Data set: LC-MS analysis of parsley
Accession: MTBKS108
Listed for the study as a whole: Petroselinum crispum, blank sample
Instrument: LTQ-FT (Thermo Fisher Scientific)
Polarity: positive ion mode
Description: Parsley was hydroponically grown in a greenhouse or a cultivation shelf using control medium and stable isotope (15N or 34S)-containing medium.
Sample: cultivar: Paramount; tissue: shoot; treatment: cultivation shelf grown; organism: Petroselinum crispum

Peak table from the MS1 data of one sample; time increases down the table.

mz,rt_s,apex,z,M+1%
614.336,4988,5.7e4,-,-
552.910,4988,5.2e4,-,-
691.128,4988,5.0e4,-,-
614.345,4990,4.8e4,-,-
691.100,4996,4.0e4,-,-
552.887,4996,4.0e4,-,-
552.905,5007,4.1e4,-,-
450.285,5009,7.7e4,1,27
433.258,5012,1.2e5,-,-
471.214,5012,1.1e5,1,26
455.240,5012,7.8e4,1,24
614.325,5014,4.4e4,-,-
886.544,5017,8.8e4,1,47
614.334,5020,4.7e4,-,-
691.119,5020,3.9e4,-,-
907.579,5025,1.2e5,1,43
454.284,5030,4.7e4,-,-
614.323,5034,3.9e4,-,-
522.283,5044,7.0e4,1,25
565.147,5049,3.9e4,1,28
544.218,5053,4.1e4,1,39
614.344,5053,4.1e4,-,-
714.443,5059,7.0e4,1,43
679.405,5059,5.3e4,1,46
719.398,5059,4.4e4,1,41
517.352,5061,3.9e4,1,38
327.271,5120,4.0e4,1,25
534.364,5148,4.3e4,1,34
233.044,5148,4.3e4,-,-
499.326,5148,3.9e4,1,29
614.342,5149,4.0e4,-,-
691.119,5157,4.0e4,-,-
552.901,5162,4.2e4,-,-
614.333,5163,5.0e4,-,-
248.201,5166,9.2e4,-,-
614.343,5166,4.0e4,-,-
480.308,5173,9.0e4,-,-
614.311,5182,4.1e4,-,-
327.271,5184,3.9e4,1,20
658.408,5190,5.4e4,1,45
614.307,5203,4.0e4,-,-
636.438,5203,3.9e4,-,-
552.900,5205,5.0e4,-,-
272.100,5211,7.0e4,-,-
614.342,5214,4.5e4,-,-
552.893,5216,5.6e4,-,-
496.340,5216,3.9e4,-,-
614.321,5217,8.9e4,-,-
691.108,5217,7.3e4,-,-
502.627,5217,4.8e4,-,-
568.145,5219,1.0e5,2,55
673.223,5219,5.2e4,-,-
911.370,5220,7.3e4,1,54
747.092,5220,5.5e4,-,-
675.749,5220,5.3e4,-,-
677.019,5220,5.2e4,-,-
748.644,5220,4.6e4,-,-
789.851,5220,4.5e4,-,-
1122.362,5220,4.3e4,-,-
613.691,5220,3.9e4,-,-
614.346,5221,7.7e4,-,-
552.913,5221,7.1e4,-,-
691.136,5221,6.4e4,-,-
1120.616,5221,6.2e4,-,-
843.097,5221,6.0e4,-,-
1124.113,5221,5.4e4,-,-
1127.632,5221,4.5e4,-,-
695.203,5223,1.2e5,2,92
614.365,5223,4.0e4,-,-
552.923,5224,6.8e4,-,-
691.145,5224,6.8e4,-,-
502.629,5227,5.0e4,-,-
614.320,5229,9.0e4,-,-
552.888,5229,7.9e4,-,-
691.104,5229,6.9e4,-,-
789.829,5229,4.1e4,-,-
614.309,5232,4.5e4,-,-
614.336,5234,4.7e4,-,-
552.903,5234,4.0e4,-,-
691.114,5237,4.4e4,-,-
636.438,5250,3.9e4,1,45
327.271,5252,4.0e4,-,-
557.456,5279,5.8e4,1,35
614.308,5287,3.9e4,-,-
327.271,5291,4.7e4,-,-
546.319,5293,8.1e4,1,31
614.299,5295,4.1e4,-,-
733.519,5307,5.7e4,1,59
663.372,5333,1.1e5,1,38
623.379,5333,8.3e4,1,34
327.271,5333,5.0e4,1,19
605.369,5333,4.2e4,1,43
679.346,5335,9.2e4,1,44
506.324,5345,6.4e4,1,25
614.303,5347,4.6e4,-,-
552.877,5349,3.9e4,-,-
498.346,5357,4.4e4,1,18
552.862,5357,4.1e4,-,-
614.290,5359,4.9e4,-,-
552.877,5362,4.3e4,-,-
808.626,5366,8.7e4,-,-
552.887,5366,4.3e4,-,-
614.307,5366,4.3e4,-,-
825.370,5367,1.3e5,1,53
614.343,5369,4.4e4,-,-
614.323,5372,5.5e4,-,-
691.108,5372,4.1e4,-,-
809.629,5372,4.1e4,1,25
614.331,5381,4.3e4,-,-
614.313,5386,4.9e4,-,-
552.883,5386,4.2e4,-,-
614.300,5396,4.1e4,-,-
614.290,5400,4.5e4,-,-
523.359,5417,4.4e4,1,16
614.300,5419,4.0e4,-,-
373.178,5420,4.1e4,1,27
614.315,5429,4.3e4,-,-
614.325,5435,4.6e4,-,-
747.372,5445,9.3e4,1,40
691.405,5445,7.4e4,1,45
529.353,5445,4.3e4,1,42
658.408,5445,4.2e4,1,43
731.398,5447,7.3e4,-,-
614.325,5449,4.2e4,-,-
379.188,5455,4.1e4,1,26
327.271,5461,4.9e4,-,-
282.279,5461,4.0e4,-,-
295.227,5474,6.3e4,1,22
277.216,5475,4.6e4,-,-
614.305,5479,4.6e4,-,-
552.875,5481,4.2e4,-,-
888.532,5491,7.1e4,1,50
658.416,5493,1.0e5,1,34
679.346,5493,4.8e4,1,38
660.424,5493,3.9e4,1,30
853.496,5495,5.9e4,-,-
614.297,5497,4.3e4,-,-
552.869,5497,3.9e4,-,-
565.404,5500,4.1e4,1,39
327.271,5502,5.1e4,1,9
617.420,5504,4.0e4,-,-
634.408,5506,7.0e4,1,32
377.102,5508,5.9e4,1,23
614.320,5508,4.7e4,-,-
552.889,5508,4.6e4,-,-
691.115,5508,4.0e4,-,-
614.328,5509,4.5e4,-,-
282.279,5511,4.1e4,-,-
614.309,5513,3.9e4,-,-
614.299,5519,4.8e4,-,-
552.870,5519,4.1e4,-,-
684.432,5521,1.4e5,1,38
689.388,5521,7.6e4,1,42
705.361,5523,7.1e4,1,48
327.271,5527,5.6e4,-,-
614.304,5541,4.0e4,-,-
614.337,5554,3.9e4,-,-
327.271,5562,4.8e4,-,-
614.318,5567,4.6e4,-,-
1071.568,5569,6.6e4,3,147
614.334,5573,4.8e4,-,-
552.901,5573,4.5e4,-,-
691.122,5573,4.2e4,-,-
552.909,5577,4.0e4,-,-
726.443,5579,6.4e4,1,40
614.343,5579,4.4e4,-,-
614.310,5583,4.6e4,-,-
552.880,5583,4.0e4,-,-
327.271,5595,5.7e4,-,-
614.346,5595,4.7e4,-,-
614.317,5601,4.6e4,-,-
691.115,5606,4.3e4,-,-
614.325,5608,5.4e4,-,-
552.895,5610,4.6e4,-,-
660.432,5610,4.1e4,1,32
552.888,5614,3.9e4,-,-
614.303,5618,4.5e4,-,-
327.271,5620,5.9e4,-,-
614.313,5622,4.9e4,-,-
552.877,5622,4.1e4,-,-
827.386,5625,8.1e4,1,55
636.434,5635,4.7e4,1,19
651.426,5636,5.1e4,1,37
614.327,5638,5.1e4,-,-
565.404,5638,5.0e4,1,35
552.901,5638,4.6e4,-,-
691.121,5638,4.4e4,-,-
617.420,5640,1.4e5,-,-
635.431,5642,1.1e5,-,-
601.425,5642,1.0e5,1,52
614.310,5642,5.2e4,-,-
552.883,5643,4.8e4,-,-
407.113,5647,4.1e4,1,31
552.873,5650,4.5e4,-,-
684.432,5656,6.1e4,1,39
421.201,5658,4.8e4,-,-
552.894,5666,4.1e4,-,-
614.316,5668,5.8e4,-,-
796.521,5668,5.6e4,1,37
552.887,5669,5.0e4,-,-
